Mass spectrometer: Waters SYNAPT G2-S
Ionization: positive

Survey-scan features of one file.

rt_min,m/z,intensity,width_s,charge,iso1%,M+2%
12.58,546.401,7.9e2,20,-,-,-
12.58,117.071,6.7e2,35,-,-,-
12.58,327.251,6.2e2,17,-,-,-
12.58,583.358,5.4e2,19,-,-,-
12.62,789.559,1.0e3,15,-,-,-
12.62,603.523,8.1e2,13,-,-,-
12.62,331.226,8.0e2,22,-,-,-
12.62,270.280,6.1e2,24,-,-,-
12.62,657.529,5.7e2,47,-,-,-
12.62,617.513,5.7e2,26,-,-,-
12.62,255.212,5.6e2,21,-,-,-
12.65,313.215,7.9e2,39,-,-,-
12.68,701.547,1.9e3,13,-,-,-
12.68,983.687,8.8e2,19,-,-,-
12.68,941.702,7.8e2,19,-,-,-
12.68,923.686,7.1e2,15,1,56,-
12.68,944.710,6.4e2,26,-,-,-
12.68,815.571,5.8e2,25,-,-,-
12.72,759.547,6.3e2,17,-,-,-
12.72,760.562,6.3e2,25,-,-,-
12.72,954.656,6.0e2,49,-,-,-
12.72,721.566,6.0e2,22,-,-,-
12.72,770.613,5.8e2,25,-,-,-
12.77,941.686,1.5e3,43,-,-,-
12.77,309.205,1.3e3,21,-,-,-
12.77,708.581,7.9e2,27,-,-,-
12.77,735.539,7.3e2,34,-,-,-
12.77,859.606,6.1e2,42,-,-,-
12.81,195.124,6.2e2,57,-,-,-
12.81,182.963,5.4e2,40,-,-,-
12.81,969.722,5.4e2,25,-,-,-
12.84,817.589,8.7e2,15,-,-,-
12.84,825.564,7.0e2,17,-,-,-
12.84,722.595,6.6e2,21,-,-,-
12.84,457.271,6.3e2,37,-,-,-
12.87,640.589,2.8e3,9,-,-,-
12.87,341.269,9.6e2,14,-,-,-
12.87,280.099,8.6e2,91,-,-,-
12.87,828.584,6.8e2,33,-,-,-
12.87,126.961,6.7e2,39,-,-,-
